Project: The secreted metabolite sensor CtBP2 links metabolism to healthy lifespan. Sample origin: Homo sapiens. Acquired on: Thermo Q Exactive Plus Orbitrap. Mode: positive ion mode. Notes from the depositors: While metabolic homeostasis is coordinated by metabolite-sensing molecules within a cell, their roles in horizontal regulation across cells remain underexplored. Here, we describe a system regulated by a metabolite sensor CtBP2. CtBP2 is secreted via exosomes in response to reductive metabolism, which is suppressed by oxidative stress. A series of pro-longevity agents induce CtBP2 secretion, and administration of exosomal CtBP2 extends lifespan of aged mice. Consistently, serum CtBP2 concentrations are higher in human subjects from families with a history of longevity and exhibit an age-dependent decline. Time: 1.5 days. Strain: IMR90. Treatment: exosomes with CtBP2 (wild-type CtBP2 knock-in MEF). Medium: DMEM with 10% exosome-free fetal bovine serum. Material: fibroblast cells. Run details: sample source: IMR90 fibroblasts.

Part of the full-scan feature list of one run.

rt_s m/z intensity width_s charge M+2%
411 595.183 1.8e4 4 - -
411 594.309 1.8e4 5 2 -
411 544.234 1.2e5 3 1 -
411 309.165 1.1e5 3 1 -
411 280.201 5.9e4 3 2 -
411 382.181 5.2e4 3 1 -
411 181.987 3.0e4 29 - -
411 145.049 2.0e4 6 - -
411 683.496 1.4e4 6 - -
411 222.170 1.2e4 20 - -
412 274.649 1.3e4 3 - -
412 259.201 8.9e4 3 1 -
412 385.128 5.6e4 3 1 -
412 750.085 4.1e4 3 1 -
412 83.060 2.3e4 3 - -
412 237.103 1.8e4 3 2 -
412 150.055 1.7e4 3 - -
412 246.144 1.3e4 3 - -
413 282.100 2.3e4 3 - -
413 113.060 1.2e4 29 - -
414 69.113 3.6e4 2 - -
415 172.169 5.5e4 3 - -
416 549.510 4.1e4 4 - -
416 549.398 3.0e4 3 3 -
416 114.066 1.6e4 4 - -
416 128.717 1.3e4 2 - -
416 618.573 1.2e4 4 2 -
416 180.101 1.2e4 2 - -
416 819.251 1.2e4 5 3 -
416 618.073 1.1e5 3 1 44
416 617.822 8.1e4 4 2 -
416 618.198 7.5e4 3 - -
416 823.260 6.5e4 4 1 -
416 90.055 5.6e4 3 - -
416 394.215 5.4e4 2 - -
416 300.198 4.4e4 5 2 -
416 619.821 3.5e4 3 2 -
416 525.284 3.4e4 2 - -
416 164.984 3.1e4 18 - -
416 551.175 2.5e4 3 - -
416 170.032 2.2e4 3 - -
416 264.143 1.8e4 3 - -
416 621.944 1.7e4 4 - -
416 154.058 1.3e4 3 - -
416 619.191 1.2e4 3 - -
417 823.928 1.4e5 4 - -
417 705.938 1.3e5 5 1 -
417 706.368 1.3e5 4 - -
417 617.947 9.3e4 4 - -
417 249.155 8.8e4 4 1 -
417 709.647 8.3e4 4 1 -
417 706.511 7.6e4 4 - -
417 708.509 7.4e4 4 - -
417 826.594 6.4e4 4 - -
417 708.222 6.0e4 3 1 -
417 708.366 5.9e4 4 - -
417 705.795 5.8e4 4 1 -
417 708.653 5.5e4 3 - -
417 708.796 5.0e4 3 - -
417 619.946 4.4e4 4 2 -
417 132.958 4.3e4 2 - -
417 621.067 4.3e4 4 - -
417 617.697 3.3e4 4 - -
417 618.449 3.2e4 4 - -
417 706.654 3.2e4 5 - -
417 825.924 2.7e4 3 1 -
417 284.648 2.3e4 4 - -
417 128.718 1.9e4 3 - -
417 135.568 1.9e4 3 - -
417 119.019 1.8e4 4 - -
417 549.287 1.8e4 6 3 -
417 619.696 1.8e4 3 - -
417 551.287 1.6e4 3 - -
417 822.084 1.6e4 3 2 -
417 708.080 1.5e4 4 1 -
417 701.930 1.5e4 2 - -
417 701.642 1.3e4 2 1 -
417 621.443 1.2e5 4 - -
417 826.260 1.2e5 3 - -
417 828.756 1.2e5 3 - -
417 827.753 1.2e5 3 - -
417 621.193 1.1e5 3 2 -
417 621.568 1.0e5 3 - -
417 710.506 8.1e4 3 - -
417 712.504 8.0e4 4 - -
417 826.092 7.2e4 4 3 -
417 620.197 3.2e4 3 - -
417 623.568 3.2e4 5 - -
417 552.506 2.4e4 4 - -
417 551.065 2.4e4 3 - -
417 708.939 2.1e4 4 - -
417 552.395 2.1e4 3 - -
417 293.190 1.6e4 5 2 -
417 158.092 1.5e4 3 - -
417 102.091 1.5e4 3 - -
417 815.916 1.3e4 3 2 -
417 623.944 1.3e4 3 - -
418 830.753 1.4e5 4 1 -
418 712.075 7.7e4 4 1 -
418 623.317 5.0e4 4 - -
418 623.443 4.3e4 5 - -
418 712.648 3.9e4 4 - -
418 623.192 3.3e4 5 2 -
418 712.791 2.6e4 3 - -
418 552.283 2.3e4 3 3 -
418 623.819 1.6e4 4 - -
418 830.586 1.1e5 4 3 -
418 831.088 1.0e5 5 - -
418 712.218 8.6e4 4 - -
418 712.362 8.4e4 5 - -
418 381.161 4.7e4 3 3 -
418 622.069 1.7e4 2 - -
418 141.091 1.4e4 12 - -
419 830.419 4.4e4 4 1 -
419 571.239 1.9e4 3 2 -
419 558.250 1.9e4 2 - -
419 623.066 1.3e4 5 - -
419 113.060 1.2e4 8 - -
419 69.113 2.7e4 2 - -
419 711.932 2.7e4 4 1 -
419 376.490 1.9e4 3 3 -
420 194.117 2.6e4 6 1 -
421 743.085 4.6e4 4 3 -
422 292.636 2.4e4 3 2 -
422 446.455 2.0e4 4 - -
422 446.254 1.9e4 4 - -
422 446.655 1.5e4 4 - -
422 659.984 4.6e4 5 1 9
422 141.091 1.6e4 3 - -
422 157.086 1.2e4 5 - -
422 400.169 1.2e4 4 3 -
423 160.084 5.6e4 3 2 -
423 69.113 4.1e4 3 - -
423 90.055 1.3e5 2 - -
423 287.626 7.1e4 3 2 -
423 301.131 3.2e4 3 2 -
424 288.118 1.7e4 2 - -
424 293.644 7.9e4 2 2 -
424 296.123 2.6e4 2 - -
424 205.120 1.5e4 2 - -
425 88.157 2.4e4 2 - -
425 188.164 2.2e4 2 - -
425 308.641 1.4e4 3 - -
425 290.159 3.1e4 4 - -
425 322.069 2.9e4 3 - -
425 246.133 1.4e4 5 - -
425 492.279 1.4e4 4 - -
425 615.270 1.2e4 2 - -
426 61.028 7.8e4 3 - -
426 88.158 2.6e4 3 - -
426 201.084 2.1e4 3 - -
426 92.014 2.1e4 4 - -
426 142.068 1.9e4 21 - -
426 304.175 1.8e4 5 1 -
426 294.633 1.7e4 4 - -
426 224.149 1.3e4 5 - -
426 260.149 1.3e4 6 - -
426 283.144 1.2e4 4 - -
426 112.037 3.3e4 4 - -
426 321.146 2.6e4 4 - -
426 624.033 2.3e4 9 - -
426 248.149 2.1e4 5 1 -
426 276.143 1.9e4 5 - -
426 480.330 1.2e4 4 1 -
427 128.011 4.5e4 4 - -
427 294.190 3.8e4 5 1 -
427 278.159 2.9e4 5 1 -
427 264.144 2.7e4 5 - -
427 250.128 2.1e4 4 - -
427 273.217 2.5e4 3 - -
428 162.112 1.6e4 4 - -
428 175.119 1.5e4 3 - -
428 667.086 1.5e4 7 - -
428 181.987 3.0e4 9 - -
428 133.080 1.3e4 3 - -
428 205.126 1.2e4 2 - -
429 206.175 4.1e4 3 1 -
429 184.169 5.9e4 4 1 -
430 308.139 4.7e4 3 2 -
430 141.091 1.3e4 12 - -
430 69.113 4.0e4 6 - -
431 325.173 1.3e5 4 2 -
431 220.146 2.7e4 3 1 33
431 174.087 2.0e4 3 - -
431 300.652 1.1e5 4 2 -
432 164.566 1.8e4 3 - -
432 659.984 1.0e5 6 1 7
432 322.154 7.3e4 3 2 -
432 76.039 4.0e4 16 - -
432 168.979 3.5e4 7 - -
433 317.644 1.5e4 3 - -
433 320.167 7.2e4 3 2 -
434 161.092 6.9e4 3 - -
434 316.136 3.0e4 4 2 -
434 301.186 2.5e4 3 2 -
434 85.064 2.8e4 2 - -
434 328.164 2.1e4 3 - -
435 191.048 3.1e4 3 - -
435 62.060 2.7e4 4 - -
435 102.091 2.4e4 6 - -
